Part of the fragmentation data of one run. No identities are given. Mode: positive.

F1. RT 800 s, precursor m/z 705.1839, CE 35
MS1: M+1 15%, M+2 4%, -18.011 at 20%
#1 543.2219,1.000
#2 525.1597,0.308
#3 381.1201,0.122
#4 363.1666,0.070
#5 533.2256,0.069
#6 362.1929,0.030

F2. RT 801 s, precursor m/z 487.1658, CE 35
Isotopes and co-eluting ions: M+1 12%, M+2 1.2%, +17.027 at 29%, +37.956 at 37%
#1 373.1813,1.000
#2 164.8212,0.421

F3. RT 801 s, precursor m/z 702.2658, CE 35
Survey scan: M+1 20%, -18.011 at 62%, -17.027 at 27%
#1 456.8459,1.000
#2 539.9698,0.495
#3 570.2433,0.453
#4 523.2625,0.329

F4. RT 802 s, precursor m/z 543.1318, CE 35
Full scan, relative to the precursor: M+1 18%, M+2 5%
#1 381.1050,1.000
#2 363.1342,0.445
#3 382.1805,0.115
#4 364.2087,0.048

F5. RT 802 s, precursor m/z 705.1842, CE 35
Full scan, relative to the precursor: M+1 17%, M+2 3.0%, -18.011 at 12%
#1 543.2286,1.000
#2 525.2258,0.301
#3 533.3270,0.171
#4 381.1752,0.101
#5 363.0922,0.060
#6 362.2169,0.039

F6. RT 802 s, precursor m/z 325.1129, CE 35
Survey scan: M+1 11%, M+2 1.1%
#1 269.2128,1.000
#2 268.2079,0.278
#3 308.1597,0.244
#4 270.2595,0.201
#5 290.0294,0.144
#6 272.0878,0.072

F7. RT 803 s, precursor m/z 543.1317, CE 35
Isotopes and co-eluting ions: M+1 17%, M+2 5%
#1 381.1189,1.000
#2 363.1101,0.437
#3 382.2280,0.110
#4 364.1971,0.044

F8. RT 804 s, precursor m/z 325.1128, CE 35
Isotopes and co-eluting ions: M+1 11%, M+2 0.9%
#1 269.1732,1.000
#2 268.1598,0.276
#3 270.2260,0.237
#4 290.0067,0.204
#5 308.1998,0.164
#6 289.3245,0.060
#7 272.0947,0.059

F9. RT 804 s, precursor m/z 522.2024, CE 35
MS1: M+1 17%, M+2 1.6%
#1 325.0723,1.000
#2 326.0032,0.698
#3 487.9914,0.562
#4 477.5595,0.528
#5 343.1398,0.442
#6 361.2168,0.290

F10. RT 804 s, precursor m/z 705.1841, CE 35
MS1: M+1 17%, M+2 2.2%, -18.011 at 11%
#1 543.2927,1.000
#2 525.1685,0.278
#3 533.1506,0.159
#4 381.2005,0.126
#5 363.1291,0.092
#6 533.7883,0.064
#7 362.1924,0.047

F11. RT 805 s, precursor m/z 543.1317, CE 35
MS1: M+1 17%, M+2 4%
#1 381.1442,1.000
#2 363.1118,0.462
#3 382.2132,0.124
#4 364.2186,0.056

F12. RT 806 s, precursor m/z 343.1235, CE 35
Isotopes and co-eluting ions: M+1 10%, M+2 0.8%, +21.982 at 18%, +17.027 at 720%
#1 324.8942,1.000
#2 325.9933,0.449
#3 289.9471,0.320
#4 288.8250,0.193
#5 272.0959,0.094
#6 162.8610,0.090
#7 271.1556,0.058
#8 299.2380,0.053
#9 259.0425,0.052
#10 145.9757,0.047
#11 319.9401,0.045
#12 127.0435,0.045
#13 179.9579,0.039
#14 180.9149,0.038
#15 133.0173,0.030

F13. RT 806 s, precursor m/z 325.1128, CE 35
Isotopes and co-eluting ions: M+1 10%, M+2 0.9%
#1 269.2410,1.000
#2 289.9322,0.285
#3 268.1443,0.216
#4 270.3032,0.201
#5 308.2424,0.065
#6 272.0536,0.046
#7 164.0150,0.045
#8 162.9766,0.045

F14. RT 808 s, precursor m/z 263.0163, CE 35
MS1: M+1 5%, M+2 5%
#1 147.0700,1.000
#2 227.1003,0.718
#3 245.2125,0.640
#4 130.0847,0.573
#5 217.0472,0.315
#6 208.9801,0.270
#7 83.9716,0.223
#8 206.1603,0.101
#9 246.1311,0.089
#10 133.8684,0.086
#11 199.0677,0.040
#12 200.1370,0.037

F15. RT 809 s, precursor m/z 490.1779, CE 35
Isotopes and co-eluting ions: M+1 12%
#1 147.9808,1.000
#2 379.2815,0.089
#3 294.3022,0.083
#4 471.4178,0.072
#5 328.3948,0.061

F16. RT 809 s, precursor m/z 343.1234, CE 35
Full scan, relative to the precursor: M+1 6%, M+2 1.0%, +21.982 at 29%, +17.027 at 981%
#1 325.0059,1.000
#2 326.0626,0.373
#3 289.0179,0.162
#4 290.0269,0.106
#5 269.1796,0.042
#6 164.0558,0.040
#7 162.9292,0.038

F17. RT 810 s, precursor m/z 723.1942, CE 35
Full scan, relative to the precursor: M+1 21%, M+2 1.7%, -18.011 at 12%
#1 523.3765,1.000
#2 219.0795,0.798
#3 522.5081,0.730
#4 623.5999,0.730

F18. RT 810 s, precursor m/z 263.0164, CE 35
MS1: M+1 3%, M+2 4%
#1 245.1710,1.000
#2 227.0197,0.486
#3 147.0546,0.447
#4 216.8750,0.341
#5 129.9345,0.331
#6 244.1894,0.144
#7 228.0124,0.089
#8 129.0504,0.073
#9 134.1047,0.066
#10 185.0747,0.055
#11 195.1925,0.052
#12 199.1762,0.047
#13 245.9841,0.044
#14 220.0889,0.038
#15 164.8946,0.036
#16 147.9367,0.033

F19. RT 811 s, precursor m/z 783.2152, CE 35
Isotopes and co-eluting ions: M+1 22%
#1 610.6635,1.000
#2 278.2959,0.697
#3 556.9477,0.366
#4 619.8312,0.365

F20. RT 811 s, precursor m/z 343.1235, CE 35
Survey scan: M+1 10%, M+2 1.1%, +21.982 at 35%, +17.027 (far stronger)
#1 324.9026,1.000
#2 325.8417,0.183
#3 289.1345,0.065
#4 179.9403,0.060
#5 163.1197,0.053
#6 129.1112,0.043
#7 301.9160,0.030

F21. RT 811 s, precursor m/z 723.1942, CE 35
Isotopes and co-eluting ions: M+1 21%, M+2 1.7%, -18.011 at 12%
#1 532.1107,1.000
#2 705.0626,0.799
#3 550.2401,0.600
#4 543.6345,0.590
#5 561.1696,0.520
#6 399.1470,0.485
#7 548.3748,0.413
#8 615.1089,0.344

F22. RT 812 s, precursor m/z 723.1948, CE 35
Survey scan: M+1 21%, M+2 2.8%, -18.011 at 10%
#1 560.4160,1.000
#2 591.2595,0.774

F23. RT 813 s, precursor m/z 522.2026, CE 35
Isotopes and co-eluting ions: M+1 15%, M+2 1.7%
#1 324.8724,1.000
#2 307.1612,0.157
#3 504.7397,0.109
#4 276.7018,0.071
#5 486.3473,0.045

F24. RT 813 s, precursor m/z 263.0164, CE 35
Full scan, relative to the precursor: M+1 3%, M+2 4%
#1 245.0424,1.000
#2 217.1180,0.310
#3 227.0186,0.289
#4 228.0867,0.162
#5 147.0458,0.149
#6 130.0420,0.144
#7 185.1461,0.047
#8 159.1985,0.036

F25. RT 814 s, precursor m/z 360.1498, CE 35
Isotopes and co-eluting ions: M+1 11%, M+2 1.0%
#1 325.9607,1.000
#2 343.2827,0.703
#3 325.1865,0.486
#4 275.1692,0.291
#5 300.8380,0.263
#6 344.1201,0.259
#7 331.1494,0.121
#8 180.8460,0.102
#9 280.0026,0.072
#10 333.1425,0.071
#11 273.1982,0.062
#12 248.0447,0.053
#13 231.1702,0.049
#14 150.9685,0.035

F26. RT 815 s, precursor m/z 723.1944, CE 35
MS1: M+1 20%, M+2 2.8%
#1 560.7116,1.000
#2 561.4031,0.629
#3 683.6811,0.576

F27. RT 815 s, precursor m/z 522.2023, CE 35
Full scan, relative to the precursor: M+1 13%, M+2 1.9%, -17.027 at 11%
#1 325.1036,1.000
#2 342.8862,0.729
#3 270.5950,0.484
#4 323.6971,0.150

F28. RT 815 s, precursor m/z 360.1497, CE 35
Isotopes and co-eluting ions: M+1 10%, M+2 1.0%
#1 325.7348,1.000
#2 344.0503,0.813
#3 342.9558,0.416
#4 277.8391,0.127
#5 274.1207,0.104
#6 290.3008,0.052
#7 150.9539,0.049
#8 351.9828,0.039
#9 256.1418,0.039
#10 275.1341,0.039
#11 136.9501,0.035
#12 329.0443,0.035
#13 300.8340,0.032
#14 213.0734,0.032

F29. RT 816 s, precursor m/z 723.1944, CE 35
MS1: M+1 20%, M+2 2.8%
#1 309.2728,1.000
#2 400.2573,0.881
#3 562.5712,0.762
#4 381.2581,0.646
#5 550.3238,0.583
#6 379.2933,0.581

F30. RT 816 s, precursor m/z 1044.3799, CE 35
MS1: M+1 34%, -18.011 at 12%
#1 1044.1248,1.000

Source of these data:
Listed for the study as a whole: Petroselinum crispum, blank sample
Mass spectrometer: LTQ-FT (Thermo Fisher Scientific)
Sample: tissue: root; cultivar: Paramount; treatment: cultivation shelf grown, 34S labeled
Dataset: LC-MS analysis of parsley
